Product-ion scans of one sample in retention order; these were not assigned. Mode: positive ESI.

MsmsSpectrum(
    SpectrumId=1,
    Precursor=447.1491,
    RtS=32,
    msms=[
    (110.980,5),
    (116.070,5),
    (120.082,8),
    (156.137,5),
    (166.085,10),
    (169.095,6),
    (172.085,5),
    (173.166,8),
    (191.083,7),
    (195.110,13),
    (205.068,10),
    (209.092,5),
    (212.092,6),
    (217.098,5),
    (223.094,5),
    (249.086,10),
    (283.064,5),
    (327.005,5),
    (335.092,5),
    (349.203,5),
    (367.125,5),
    (427.119,5),
    (445.207,9),
    (447.149,100)
]
)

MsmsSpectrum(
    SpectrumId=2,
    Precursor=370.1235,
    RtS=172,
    msms=[
    (171.027,4),
    (198.037,7),
    (199.023,4),
    (208.100,9),
    (226.033,100),
    (227.036,16),
    (228.035,5),
    (236.031,3),
    (236.096,8),
    (237.103,19),
    (238.108,3),
    (269.075,82),
    (270.080,10),
    (271.071,7),
    (295.092,21),
    (370.122,58)
]
)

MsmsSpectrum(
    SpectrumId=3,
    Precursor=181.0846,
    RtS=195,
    msms=[
    (93.044,6),
    (93.070,6),
    (97.968,4),
    (113.964,7),
    (118.943,5),
    (123.082,19),
    (124.086,6),
    (137.019,60),
    (137.097,11),
    (139.012,5),
    (165.012,100),
    (166.016,9),
    (167.005,5),
    (175.033,5)
]
)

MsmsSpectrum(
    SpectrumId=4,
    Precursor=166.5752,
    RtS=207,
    msms=[
    (81.071,15),
    (84.961,41),
    (94.069,14),
    (108.059,17),
    (123.081,45),
    (124.088,16),
    (134.041,18),
    (135.053,17),
    (136.058,80),
    (148.059,57),
    (150.033,14),
    (152.072,22),
    (155.064,39),
    (161.049,22),
    (163.067,100)
]
)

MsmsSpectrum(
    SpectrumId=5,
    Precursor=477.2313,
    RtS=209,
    msms=[
    (120.082,6),
    (133.085,3),
    (135.066,3),
    (151.074,3),
    (154.083,3),
    (163.088,4),
    (181.058,4),
    (187.028,3),
    (209.084,3),
    (235.098,6),
    (237.110,4),
    (251.126,4),
    (263.109,3),
    (264.089,3),
    (265.106,4),
    (267.123,5),
    (273.131,3),
    (279.118,4),
    (285.057,4),
    (286.134,3),
    (291.120,3),
    (291.154,3),
    (293.136,5),
    (313.128,3),
    (317.161,4),
    (332.224,4),
    (349.159,3),
    (477.231,100)
]
)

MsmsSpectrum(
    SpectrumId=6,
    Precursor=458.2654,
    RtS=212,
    msms=[
    (86.099,5),
    (107.049,4),
    (123.047,6),
    (133.084,3),
    (149.061,15),
    (151.044,3),
    (152.074,3),
    (165.055,8),
    (185.089,3),
    (188.068,3),
    (195.117,5),
    (206.118,100),
    (207.123,15),
    (215.141,4),
    (222.115,8),
    (236.131,14),
    (237.134,6),
    (265.154,3),
    (266.107,3),
    (267.122,5),
    (277.196,6),
    (293.109,3),
    (302.152,5),
    (440.263,4),
    (441.239,39),
    (442.244,9),
    (456.169,5),
    (458.264,51)
]
)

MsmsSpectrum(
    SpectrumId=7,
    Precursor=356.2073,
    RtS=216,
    msms=[
    (109.065,3),
    (116.109,8),
    (122.062,7),
    (134.048,12),
    (135.068,8),
    (139.065,4),
    (149.072,100),
    (150.055,19),
    (152.018,3),
    (163.063,9),
    (165.012,4),
    (166.052,4),
    (180.012,12),
    (180.036,19),
    (180.069,8),
    (181.042,4),
    (181.073,5),
    (198.021,5),
    (209.080,7),
    (212.039,60),
    (326.116,5),
    (327.123,18),
    (356.205,3)
]
)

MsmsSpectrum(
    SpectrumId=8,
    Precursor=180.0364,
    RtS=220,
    msms=[
    (93.046,7),
    (123.084,3),
    (136.077,4),
    (137.018,62),
    (138.021,6),
    (165.013,100),
    (166.015,11),
    (180.036,10)
]
)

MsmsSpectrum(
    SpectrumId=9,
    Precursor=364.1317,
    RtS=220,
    msms=[
    (189.083,5),
    (217.042,42),
    (218.045,4),
    (257.073,34),
    (258.076,6),
    (275.081,3),
    (346.120,100),
    (347.125,16),
    (364.132,47)
]
)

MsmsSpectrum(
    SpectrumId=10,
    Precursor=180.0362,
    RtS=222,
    msms=[
    (123.081,5),
    (136.077,4),
    (137.018,67),
    (165.013,100),
    (166.016,9),
    (180.036,13)
]
)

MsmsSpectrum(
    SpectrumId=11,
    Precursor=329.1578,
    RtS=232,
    msms=[
    (123.044,4),
    (231.058,36),
    (245.110,3),
    (314.132,100),
    (329.153,4)
]
)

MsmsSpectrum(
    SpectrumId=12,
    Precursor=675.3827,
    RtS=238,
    msms=[
    (89.060,4),
    (99.044,3),
    (133.088,8),
    (137.060,4),
    (177.114,4),
    (341.160,4),
    (673.344,100)
]
)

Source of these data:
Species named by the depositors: Homo sapiens
Instrument: maXis
Study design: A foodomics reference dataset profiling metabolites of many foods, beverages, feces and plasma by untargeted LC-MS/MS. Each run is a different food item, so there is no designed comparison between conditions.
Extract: ethanol
Method: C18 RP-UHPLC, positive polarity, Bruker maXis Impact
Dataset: CIAO C18-LC-MS/MS Positive Polarity
